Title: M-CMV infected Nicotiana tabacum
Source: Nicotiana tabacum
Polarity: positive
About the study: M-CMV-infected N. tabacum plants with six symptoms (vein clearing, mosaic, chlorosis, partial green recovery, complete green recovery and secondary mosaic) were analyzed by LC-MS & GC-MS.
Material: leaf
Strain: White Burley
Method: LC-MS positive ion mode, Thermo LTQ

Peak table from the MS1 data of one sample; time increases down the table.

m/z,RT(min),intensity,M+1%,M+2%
707.9,0.63,1.4e4,-,-
814.9,0.63,1.3e4,-,-
926.6,0.63,1.3e4,59,-
952.9,0.63,1.2e4,-,-
772.0,0.63,1.2e4,-,-
886.7,0.63,1.1e4,-,-
894.7,0.63,1.1e4,89,-
981.8,0.63,1.0e4,-,-
808.8,0.63,1.0e4,-,-
84.9,0.64,6.1e4,-,-
712.7,0.64,5.1e4,-,-
546.8,0.64,4.6e4,-,-
794.6,0.64,4.5e4,39,-
275.0,0.64,4.3e4,-,-
626.1,0.64,3.9e4,-,-
358.8,0.64,3.8e4,-,-
510.9,0.64,3.7e4,37,-
796.6,0.64,3.6e4,50,-
259.0,0.64,3.4e4,-,-
878.4,0.64,3.4e4,42,-
880.4,0.64,3.2e4,-,-
343.0,0.64,3.1e4,-,-
374.2,0.64,3.0e4,-,-
788.6,0.64,2.8e4,63,-
694.6,0.64,2.8e4,45,-
630.8,0.64,2.4e4,44,-
714.6,0.64,2.3e4,-,-
426.9,0.64,2.3e4,-,-
668.0,0.64,2.1e4,62,-
680.7,0.64,2.1e4,-,-
378.9,0.64,2.0e4,-,-
954.4,0.64,2.0e4,78,-
992.6,0.64,1.9e4,90,-
790.8,0.64,1.8e4,-,-
836.7,0.64,1.8e4,-,-
904.6,0.64,1.8e4,-,-
832.7,0.64,1.7e4,-,-
838.5,0.64,1.7e4,-,-
833.6,0.64,1.6e4,-,-
952.4,0.64,1.6e4,-,-
670.8,0.64,1.5e4,-,-
792.8,0.64,1.5e4,-,-
999.6,0.64,1.4e4,-,-
528.9,0.64,1.4e4,-,-
748.3,0.64,1.4e4,-,-
936.7,0.64,1.4e4,72,-
963.8,0.64,1.3e4,-,-
586.8,0.64,1.3e4,-,-
917.5,0.64,1.3e4,-,-
793.8,0.64,1.3e4,-,-
995.6,0.64,1.3e4,-,-
916.4,0.64,1.3e4,-,-
108.9,0.64,1.3e4,-,-
932.8,0.64,1.2e4,84,-
773.8,0.64,1.2e4,-,-
900.9,0.64,1.1e4,68,-
671.7,0.64,1.1e4,-,-
910.5,0.64,1.0e4,-,-
693.0,0.64,1.0e4,-,-
684.2,0.64,1.0e4,-,-
522.7,0.64,5.2e4,-,-
786.6,0.64,4.8e4,37,-
784.5,0.64,4.6e4,-,-
536.8,0.64,4.5e4,-,-
608.6,0.64,4.3e4,44,-
191.0,0.64,4.0e4,-,-
778.6,0.64,3.4e4,-,-
620.7,0.64,3.4e4,40,-
690.7,0.64,3.0e4,21,-
610.7,0.64,2.9e4,-,-
860.7,0.64,2.9e4,39,-
284.9,0.64,2.7e4,-,-
862.6,0.64,2.7e4,-,-
512.9,0.64,2.6e4,-,-
776.6,0.64,2.6e4,-,-
622.8,0.64,2.5e4,-,-
704.7,0.64,2.4e4,62,-
201.0,0.64,2.4e4,-,-
858.6,0.64,2.2e4,-,-
736.8,0.64,2.2e4,52,-
696.8,0.64,2.1e4,49,-
852.5,0.64,2.1e4,66,-
854.7,0.64,2.1e4,-,-
919.9,0.64,2.1e4,65,-
271.0,0.64,2.1e4,-,-
938.0,0.64,2.1e4,-,-
734.7,0.64,2.0e4,51,-
956.5,0.64,1.9e4,-,-
600.8,0.64,1.9e4,-,-
953.7,0.64,1.8e4,-,-
812.6,0.64,1.8e4,-,-
983.6,0.64,1.8e4,-,-
211.0,0.64,1.7e4,-,-
612.9,0.64,1.7e4,-,-
986.6,0.64,1.7e4,-,-
780.6,0.64,1.7e4,-,-
782.9,0.64,1.7e4,45,-
754.7,0.64,1.6e4,-,-
944.3,0.64,1.6e4,-,-
685.0,0.64,1.6e4,-,-
967.0,0.64,1.6e4,58,-
775.8,0.64,1.6e4,-,-
866.7,0.64,1.6e4,80,-
361.0,0.64,1.6e4,-,-
828.8,0.64,1.5e4,-,-
615.9,0.64,1.5e4,-,-
864.7,0.64,1.5e4,56,-
743.6,0.64,1.5e4,-,-
914.5,0.64,1.4e4,-,-
817.8,0.64,1.4e4,-,-
538.8,0.64,1.4e4,-,-
614.7,0.64,1.4e4,-,-
265.2,0.64,1.4e4,-,-
873.6,0.64,1.3e4,-,-
586.0,0.64,1.3e4,-,-
958.5,0.64,1.2e4,-,-
989.7,0.64,1.2e4,-,-
598.7,0.64,1.2e4,-,-
823.8,0.64,1.2e4,-,-
583.8,0.64,1.2e4,-,-
709.2,0.64,1.1e4,-,-
768.8,0.64,1.1e4,-,-
693.8,0.64,1.1e4,-,-
896.9,0.64,1.1e4,-,-
897.9,0.64,1.0e4,-,-
942.6,0.64,1.0e4,-,-
968.7,0.64,1.0e4,-,-
142.0,0.65,6.2e4,-,-
175.1,0.65,6.0e4,-,-
409.0,0.65,5.8e4,-,-
578.9,0.65,4.5e4,-,-
189.2,0.65,3.9e4,-,-
494.8,0.65,2.6e4,-,-
298.2,0.65,2.5e4,-,-
830.6,0.65,2.5e4,-,-
847.6,0.65,2.3e4,-,-
746.7,0.65,2.3e4,-,-
650.8,0.65,2.2e4,-,-
652.6,0.65,2.2e4,-,-
719.6,0.65,1.9e4,-,-
947.5,0.65,1.8e4,-,-
813.6,0.65,1.8e4,-,-
818.8,0.65,1.8e4,-,-
597.9,0.65,1.7e4,-,-
885.8,0.65,1.5e4,-,-
815.8,0.65,1.5e4,-,-
857.8,0.65,1.5e4,-,-
950.6,0.65,1.4e4,83,-
980.3,0.65,1.3e4,-,-
428.1,0.65,1.3e4,-,-
876.4,0.65,1.3e4,-,-
492.1,0.65,1.1e4,-,-
344.0,0.66,4.2e4,-,-
172.0,0.66,3.6e4,-,-
445.1,0.66,3.6e4,-,-
173.1,0.66,2.7e4,-,-
324.1,0.66,1.7e4,-,-
144.0,0.66,1.4e4,-,-
90.0,0.67,5.6e4,-,-
270.2,0.67,3.6e4,-,-
152.1,0.68,6.1e4,-,-
338.3,0.68,5.9e4,-,-
356.2,0.68,5.3e4,-,-
277.1,0.68,2.2e4,-,-
333.2,0.68,1.2e4,-,-
332.2,0.68,2.3e4,-,-
307.0,0.68,2.2e4,-,-
295.0,0.68,1.8e4,-,-
350.0,0.68,1.3e4,29,-
84.0,0.69,6.2e4,-,-
334.9,0.69,4.9e4,14,-
291.0,0.69,4.0e4,-,-
355.3,0.69,1.1e4,-,-
265.2,0.70,5.2e4,19,4
176.1,0.70,4.1e4,-,-
101.0,0.70,3.7e4,-,-
201.1,0.70,2.7e4,-,-
141.1,0.70,2.4e4,-,-
195.1,0.70,2.4e4,-,-
258.2,0.70,1.8e4,25,-
97.0,0.70,1.5e4,-,-
166.1,0.71,5.1e4,-,-
177.1,0.71,3.9e4,-,-
127.1,0.71,2.8e4,-,-
85.0,0.71,2.5e4,-,-
114.1,0.71,2.2e4,-,-
220.1,0.71,1.6e4,-,-
325.1,0.71,1.5e4,-,-
140.1,0.71,1.3e4,-,-
180.1,0.71,4.4e4,-,-
278.5,0.71,2.4e4,-,-
256.2,0.71,2.2e4,-,-
108.0,0.71,1.1e4,-,-
100.1,0.72,1.9e4,-,-
246.3,0.73,3.2e4,-,-
129.1,0.73,2.4e4,-,-
395.3,0.73,1.3e4,-,-
247.2,0.73,1.3e4,-,-
160.1,0.73,5.9e4,-,-
154.0,0.73,4.4e4,-,-
